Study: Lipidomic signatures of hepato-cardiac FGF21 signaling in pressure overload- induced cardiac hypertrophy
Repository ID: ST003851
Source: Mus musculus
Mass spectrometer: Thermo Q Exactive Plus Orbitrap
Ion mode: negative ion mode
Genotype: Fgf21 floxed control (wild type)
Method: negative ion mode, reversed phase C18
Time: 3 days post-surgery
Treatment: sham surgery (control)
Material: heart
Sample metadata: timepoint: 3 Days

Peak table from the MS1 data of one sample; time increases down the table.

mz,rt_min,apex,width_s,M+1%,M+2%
341.8851,14.41,6.9e4,21,-,-
694.6376,14.43,1.9e5,4,49,-
203.9402,14.43,1.1e5,111,-,-
198.9035,14.43,9.8e4,21,-,-
212.9974,14.43,6.7e4,10,-,-
782.5988,14.44,9.4e4,3,-,-
402.8813,14.49,1.2e5,12,-,-
820.6146,14.49,1.0e5,3,-,-
826.6247,14.50,2.0e5,4,-,-
283.7819,14.50,8.6e4,19,-,-
852.6499,14.53,7.5e4,6,-,-
202.8564,14.55,2.6e5,6,-,-
155.8644,14.55,2.5e5,6,-,-
220.8868,14.55,2.4e5,7,-,-
171.8842,14.55,2.4e5,10,-,-
219.8748,14.55,2.0e5,9,-,-
222.8839,14.55,1.9e5,7,-,-
195.8544,14.55,1.8e5,6,-,-
784.6237,14.55,1.5e5,7,46,-
581.5273,14.55,1.4e5,8,50,-
758.6082,14.55,1.4e5,5,-,-
216.8456,14.55,9.6e4,8,-,-
260.8992,14.55,9.5e4,11,-,-
173.8813,14.55,8.9e4,7,-,-
177.9484,14.55,8.1e4,4,-,-
379.2693,14.55,6.7e4,7,-,-
212.9973,14.55,6.6e4,6,-,-
1035.7654,14.56,2.7e5,5,60,27
217.9005,14.56,2.7e5,5,-,-
340.9410,14.56,2.6e5,6,-,-
341.8582,14.56,2.6e5,6,-,-
301.9560,14.56,2.5e5,6,-,-
172.8291,14.56,2.3e5,6,-,-
342.8559,14.56,2.2e5,6,-,-
256.9065,14.56,2.1e5,5,-,-
221.8293,14.56,2.0e5,7,-,-
197.8514,14.56,1.8e5,7,-,-
192.9280,14.56,1.8e5,95,-,-
941.5221,14.56,1.7e5,4,-,-
228.7963,14.56,1.6e5,4,-,-
814.6345,14.56,1.5e5,5,-,-
896.5600,14.56,1.5e5,4,-,-
167.8333,14.56,1.4e5,6,-,-
287.9040,14.56,1.4e5,5,-,-
220.8325,14.56,1.3e5,6,-,-
895.5566,14.56,1.2e5,4,-,-
189.8605,14.56,1.2e5,6,-,-
244.9532,14.56,1.2e5,5,-,-
340.8601,14.56,1.2e5,5,-,-
218.8753,14.56,1.1e5,6,-,-
174.8279,14.56,9.8e4,5,-,-
209.8221,14.56,9.7e4,6,-,-
194.8525,14.56,9.5e4,6,-,-
172.8309,14.56,9.4e4,5,-,-
156.8971,14.56,9.3e4,4,-,-
343.8535,14.56,9.0e4,7,-,-
210.9161,14.56,8.5e4,6,-,-
194.9234,14.56,8.5e4,50,-,-
314.8662,14.56,8.5e4,29,-,-
399.8871,14.56,8.1e4,16,-,-
326.1884,14.56,8.1e4,11,-,-
197.8558,14.56,7.0e4,7,-,-
157.8998,14.56,7.0e4,17,-,-
199.8638,14.56,6.9e4,5,-,-
213.9104,14.56,6.8e4,17,-,-
691.5679,14.56,6.7e4,7,-,-
222.8403,14.56,6.7e4,6,-,-
610.5615,14.56,6.3e4,9,-,-
307.9046,14.58,9.2e4,8,-,-
217.8379,14.58,7.4e4,7,-,-
230.9884,14.62,6.9e4,14,-,-
795.4807,14.65,9.3e4,6,122,-
763.6046,14.68,1.7e5,3,70,-
1004.7707,14.68,1.1e5,6,73,-
152.9958,14.68,6.7e4,20,-,-
212.9974,14.70,8.1e4,11,-,-
890.6876,14.71,1.5e5,9,52,-
887.7242,14.71,1.4e5,7,50,-
779.5997,14.72,2.4e5,7,58,20
682.6367,14.73,1.5e5,4,-,-
916.7033,14.73,1.3e5,8,52,-
1467.9349,14.75,1.4e5,5,91,-
652.6261,14.75,9.2e4,4,43,-
698.6140,14.76,9.3e4,2,-,-
720.6527,14.76,9.1e4,5,-,-
1443.9337,14.77,1.1e5,7,85,-
431.0164,14.78,6.6e4,22,-,-
224.9978,14.78,6.5e4,257,-,-
762.6238,14.79,1.4e5,3,-,-
806.6206,14.79,8.1e4,3,-,-
1012.7752,14.80,2.4e5,6,67,23
473.2831,14.80,1.7e5,11,-,-
747.6308,14.80,7.8e4,5,-,-
746.4723,14.82,1.3e5,5,82,-
1038.7913,14.82,1.3e5,6,71,26
648.6333,14.82,1.2e5,3,-,-
1096.7998,14.82,1.1e5,2,-,-
1028.7704,14.82,8.9e4,4,84,-
985.7490,14.82,6.9e4,5,76,-
481.3329,14.83,8.2e4,10,-,-
610.5618,14.84,6.6e4,10,-,-
581.5273,14.86,1.4e5,12,-,-
720.6523,14.88,1.1e5,4,47,-
609.5583,14.89,1.4e5,11,-,-
192.9885,14.90,7.5e4,7,-,-
1011.7654,14.91,8.9e4,9,-,-
784.4880,14.91,6.7e4,4,87,-
218.9881,14.92,1.0e5,13,-,-
1037.7809,14.92,6.7e4,6,-,-
212.9975,14.92,6.7e4,9,-,-
234.8197,14.93,8.2e4,26,-,-
220.8868,14.94,1.9e5,7,-,-
1156.7276,14.94,1.1e5,3,77,-
1393.9188,14.94,7.8e4,7,87,-
1467.9335,14.96,8.3e4,3,88,-
734.4720,14.97,1.4e5,5,-,-
722.4718,14.97,1.3e5,4,93,-
793.6150,14.97,9.7e4,3,-,-
759.4795,14.97,9.2e4,5,89,-
734.9738,15.01,1.1e5,6,-,-
879.4593,15.07,1.3e5,7,52,-
232.9618,15.07,1.2e5,7,-,-
1032.8019,15.08,8.0e4,4,69,-
779.5813,15.10,1.3e5,4,63,-
1433.9505,15.10,9.8e4,5,85,44
892.7412,15.10,6.3e4,4,-,-
772.4875,15.11,2.7e5,6,90,-
696.6521,15.11,7.8e4,4,-,-
186.1026,15.12,2.5e5,10,-,-
1457.9491,15.12,7.3e4,7,80,52
201.8581,15.14,8.1e4,7,-,-
918.7572,15.14,7.5e4,4,65,-
1483.9649,15.15,1.7e5,5,105,47
735.4798,15.16,2.5e5,4,97,-
258.9009,15.16,1.1e5,7,-,-
212.9102,15.16,6.4e4,3,-,-
1040.8059,15.17,9.2e4,7,87,-
339.0081,15.17,7.8e4,3,-,-
710.4718,15.18,1.7e5,5,96,-
1013.7797,15.20,1.0e5,6,69,-
220.8865,15.22,1.8e5,3,-,-
832.4626,15.24,1.9e5,10,-,-
1476.4230,15.24,1.1e5,4,132,-
325.1802,15.24,6.3e4,5,-,-
527.0151,15.26,6.8e4,13,-,-
232.9617,15.28,1.7e5,9,-,-
1156.3306,15.28,1.1e5,2,-,-
1156.8324,15.28,6.7e4,2,-,-
695.4661,15.29,7.3e4,9,-,-
1181.3388,15.30,8.7e4,2,-,-
1211.3501,15.32,8.0e4,4,-,-
722.6673,15.33,1.8e5,4,49,-
1409.9507,15.33,1.4e5,5,71,38
1236.3572,15.34,1.2e5,3,88,-
565.0490,15.37,6.5e4,35,-,-
269.1315,15.37,6.2e4,16,-,-
212.9101,15.38,1.0e5,10,-,-
220.8868,15.39,2.3e5,7,-,-
222.8839,15.39,1.8e5,6,-,-
355.0203,15.39,1.1e5,15,-,-
218.9880,15.40,1.1e5,15,-,-
201.8582,15.40,1.0e5,7,-,-
180.9883,15.40,8.5e4,12,-,-
1461.9805,15.41,1.5e5,8,105,51
258.9008,15.42,1.6e5,8,27,-
234.8195,15.42,7.2e4,7,-,-
206.9878,15.42,6.4e4,12,-,-
473.2829,15.43,1.6e5,22,-,-
383.0156,15.43,7.5e4,12,-,-
186.9978,15.43,6.9e4,12,-,-
447.0278,15.43,6.8e4,33,-,-
214.9931,15.43,6.7e4,9,-,-
1485.9803,15.43,6.2e4,6,111,61
224.9952,15.43,6.2e4,15,-,-
209.0036,15.44,7.3e4,11,-,-
415.0216,15.44,6.8e4,10,-,-
262.9951,15.44,6.5e4,31,-,-
250.9948,15.45,1.1e5,9,-,-
711.4795,15.48,1.0e5,6,-,-
1455.9664,15.49,2.6e5,5,83,44
1175.3488,15.49,6.7e4,3,-,-
1478.4388,15.50,8.2e4,4,181,-
1212.8633,15.51,1.6e5,4,133,-
1481.9838,15.51,1.3e5,5,96,55
711.9812,15.51,1.3e5,6,-,-
1200.3568,15.51,8.9e4,4,86,-
920.7722,15.53,8.8e4,3,78,-
232.9618,15.54,1.1e5,8,-,-
833.4752,15.54,7.9e4,9,62,-
505.0115,15.56,6.8e4,10,-,-
946.7879,15.57,1.8e5,4,56,-
846.7567,15.58,7.9e4,3,-,-
749.4953,15.62,1.7e5,6,103,-
1187.8558,15.62,9.0e4,4,143,-
1437.9818,15.63,2.6e5,8,88,42
1411.9662,15.63,1.2e5,6,81,45
762.5033,15.64,1.6e5,5,99,-
220.8868,15.65,2.0e5,8,-,-
601.0305,15.66,7.6e4,130,-,-
1198.8800,15.67,2.0e5,8,66,31
1224.8952,15.67,1.2e5,6,91,42
862.6853,15.69,1.4e5,4,51,-
200.1185,15.71,7.7e4,58,-,-
1407.9715,15.72,1.4e5,5,96,42
1433.9864,15.73,1.3e5,7,86,38
258.9009,15.73,1.2e5,6,-,-
201.8582,15.73,8.5e4,6,-,-
1373.9498,15.73,6.5e4,7,73,-
351.0092,15.74,8.1e4,8,-,-
245.0043,15.74,6.3e4,4,-,-
1242.9051,15.75,7.7e4,9,91,34
356.9998,15.76,6.7e4,16,-,-
1457.9847,15.77,2.0e5,6,85,54
1189.8711,15.78,1.2e5,3,183,-
1176.8636,15.78,6.2e4,3,89,-
193.0861,15.81,6.5e4,22,-,-
1484.0012,15.84,2.6e5,8,-,-
1202.3734,15.84,9.6e4,2,-,-
1485.0052,15.87,2.3e5,7,47,-
833.4753,15.87,6.3e4,4,-,-
1178.3735,15.90,1.2e5,3,-,-
1413.9822,15.90,6.2e4,6,-,-
724.4877,15.91,2.7e5,7,-,-
751.5111,15.91,1.3e5,7,102,-
1164.8629,15.91,1.0e5,3,163,-
325.1808,15.91,7.5e4,46,-,-
712.4880,15.92,1.4e5,3,64,-
187.9409,15.92,1.4e5,10,-,-
723.4805,15.92,1.3e5,7,101,-
763.5113,15.92,9.8e4,7,126,-
750.5036,15.92,9.7e4,5,-,-
737.4958,15.92,7.3e4,6,-,-
948.8042,15.93,1.6e5,3,61,-
1439.9973,15.93,1.4e5,9,95,39
747.9820,15.93,8.2e4,7,-,-
1466.0126,15.95,2.4e5,8,87,47
724.9895,15.95,1.8e5,7,-,-
1100.8278,15.95,1.6e5,9,78,30
311.1638,15.96,8.4e4,24,-,-
160.8915,15.96,7.0e4,7,-,-
178.8578,15.97,1.0e5,7,-,-
341.8579,15.97,9.1e4,8,-,-
194.9049,15.97,8.2e4,5,-,-
751.0051,15.97,7.1e4,6,-,-
1202.8780,15.97,6.9e4,3,127,-
748.9897,15.97,6.5e4,6,-,-
777.0209,15.97,6.3e4,7,-,-
201.8582,15.98,2.5e5,5,-,-
222.8839,15.98,2.4e5,6,-,-
212.9102,15.98,1.9e5,5,-,-
161.9124,15.98,1.7e5,4,-,-
974.8197,15.98,1.4e5,4,72,-
234.8196,15.98,1.2e5,6,-,-
732.5038,15.98,9.6e4,4,89,-
198.8636,15.98,9.3e4,7,-,-
747.4804,15.98,9.2e4,7,65,-
737.9975,15.98,8.7e4,7,-,-
431.0166,15.98,6.4e4,33,-,-
163.8391,15.99,2.3e5,4,-,-
165.8362,15.99,2.2e5,4,-,-
243.8993,15.99,2.1e5,4,-,-
153.8674,15.99,1.6e5,7,-,-
219.8323,15.99,1.4e5,6,-,-
177.8589,15.99,1.1e5,6,-,-
216.8798,15.99,1.1e5,5,-,-
342.8559,15.99,9.9e4,7,-,-
174.8599,15.99,9.6e4,6,-,-
170.8321,15.99,9.2e4,5,-,-
189.8605,15.99,9.0e4,3,-,-
259.9011,15.99,7.7e4,5,-,-
245.8947,15.99,7.3e4,5,-,-
168.8351,15.99,6.3e4,4,-,-
1226.9108,16.00,2.7e5,6,80,28
180.8585,16.00,1.6e5,7,-,-
190.8584,16.00,1.4e5,5,-,-
192.8554,16.00,8.3e4,5,-,-
1409.9870,16.00,7.9e4,7,109,62
182.8606,16.00,6.3e4,6,-,-
1436.0026,16.06,1.4e5,8,100,50
218.9880,16.08,9.7e4,30,-,-
700.4879,16.11,8.8e4,4,65,-
726.5035,16.13,2.1e5,3,91,-
713.4956,16.13,1.7e5,3,84,-
1486.0171,16.13,1.6e5,7,110,52
1192.3889,16.13,8.5e4,3,95,-
724.9901,16.13,7.1e4,3,-,-
350.9892,16.18,6.6e4,6,-,-
988.8360,16.18,6.5e4,3,68,-
312.1727,16.19,9.6e4,11,-,-
199.8494,16.20,7.0e4,14,-,-
738.5035,16.24,1.4e5,5,81,-
174.8599,16.24,1.2e5,30,-,-
739.5109,16.26,2.6e5,5,86,-
162.8413,16.26,2.5e5,8,-,-
164.8383,16.26,2.4e5,8,-,-
713.4956,16.26,1.2e5,6,-,-
723.4800,16.26,1.2e5,7,101,-
173.8680,16.26,1.1e5,8,-,-
164.8880,16.26,1.1e5,9,-,-
160.8915,16.26,1.0e5,9,-,-
166.8338,16.26,9.6e4,9,-,-
752.5183,16.26,9.4e4,5,112,-
162.8872,16.26,8.8e4,10,-,-
196.9007,16.26,8.3e4,9,-,-
194.9050,16.26,8.0e4,9,-,-
229.1078,16.26,7.5e4,9,-,-
273.1348,16.26,6.6e4,83,-,-
332.8273,16.26,6.5e4,9,-,-
158.8894,16.26,6.2e4,10,-,-
242.1761,16.27,2.2e5,7,-,-
174.8279,16.27,1.9e5,8,-,-
193.8529,16.27,1.9e5,7,-,-
341.8581,16.27,1.5e5,9,-,-
162.8923,16.27,1.5e5,10,-,-
275.1658,16.27,1.4e5,5,-,-
340.8601,16.27,1.2e5,8,-,-
164.8367,16.27,1.0e5,8,-,-
747.4805,16.27,8.8e4,9,78,-
175.8651,16.27,7.6e4,5,-,-
166.8354,16.27,7.2e4,9,-,-
169.8306,16.27,7.0e4,8,-,-
331.8294,16.27,6.8e4,10,-,-
172.8308,16.29,1.7e5,9,-,-
183.8969,16.29,1.3e5,8,-,-
197.9624,16.29,1.0e5,7,-,-
161.8884,16.29,7.6e4,10,-,-
240.8707,16.29,6.9e4,8,-,-
367.0042,16.29,6.8e4,30,-,-
401.0062,16.29,6.7e4,92,-,-
673.4824,16.30,1.2e5,85,-,-
419.0331,16.30,7.7e4,52,-,-
182.8606,16.30,7.2e4,39,-,-
182.8556,16.30,7.0e4,33,-,-
699.4981,16.30,6.3e4,42,-,-
178.8577,16.31,1.4e5,13,-,-
349.0137,16.31,7.3e4,25,-,-
1167.3800,16.31,6.8e4,4,-,-
701.4955,16.32,1.8e5,5,74,-
176.8583,16.32,6.8e4,13,-,-
976.8352,16.33,2.0e5,4,73,35
179.8591,16.33,8.6e4,13,-,-
180.8585,16.34,2.1e5,28,-,-
160.9727,16.34,1.4e5,56,-,-
177.8589,16.34,1.2e5,34,-,-
178.8578,16.35,1.5e5,16,-,-
399.0104,16.35,6.2e4,49,-,-
1002.8509,16.36,8.9e4,2,-,-
1426.9828,16.36,8.7e4,8,-,-
1438.0171,16.36,6.3e4,8,95,-
1457.0318,16.39,1.6e5,10,53,-
212.9974,16.40,6.8e4,24,-,-
371.0153,16.42,6.3e4,140,-,-
1483.0472,16.43,1.0e5,11,-,-
469.0296,16.43,8.0e4,138,-,-
581.5270,16.43,6.4e4,14,-,-
341.9407,16.47,7.1e4,13,-,-
423.0081,16.48,7.1e4,157,-,-
990.8512,16.50,8.6e4,3,-,-
902.8200,16.50,6.8e4,3,-,-
413.0061,16.52,6.8e4,65,-,-
164.8383,16.58,2.4e5,11,-,-
191.8559,16.58,1.9e5,19,-,-
206.9417,16.58,1.9e5,14,-,-
275.1657,16.58,1.4e5,6,-,-
723.9816,16.58,1.0e5,5,95,-
156.8971,16.58,8.4e4,10,-,-
166.8354,16.58,8.0e4,11,-,-
747.4796,16.58,7.7e4,5,133,-
201.9400,16.59,2.8e5,11,-,-
293.1764,16.59,2.4e5,16,21,-
242.1761,16.59,2.4e5,5,-,-
198.9410,16.59,2.3e5,18,-,-
173.8680,16.59,2.3e5,4,-,-
174.8279,16.59,2.3e5,12,-,-
187.0966,16.59,2.1e5,9,-,-
183.8969,16.59,2.0e5,6,-,-
174.8262,16.59,1.7e5,6,-,-
203.9402,16.59,1.6e5,13,-,-
175.8651,16.59,1.6e5,4,-,-
173.0808,16.59,1.2e5,13,-,-
173.0444,16.59,1.1e5,8,-,-
180.9722,16.59,1.0e5,7,-,-
159.0651,16.59,1.0e5,14,-,-
215.0919,16.59,9.4e4,34,-,-
161.8884,16.59,9.1e4,9,-,-
169.8304,16.59,9.0e4,6,-,-
245.1029,16.59,8.8e4,9,-,-
243.1601,16.59,8.4e4,9,-,-
251.8854,16.59,8.1e4,8,-,-
185.8940,16.59,8.0e4,6,-,-
343.8533,16.59,7.5e4,9,-,-
257.1032,16.59,7.3e4,14,-,-
158.8893,16.59,7.2e4,8,-,-
259.1188,16.59,7.1e4,13,-,-
201.0760,16.59,7.1e4,14,-,-
505.0115,16.59,6.9e4,92,-,-
199.8638,16.59,6.7e4,19,-,-
162.8413,16.60,2.6e5,10,-,-
342.8557,16.60,2.2e5,7,-,-
192.9280,16.60,2.0e5,14,-,-
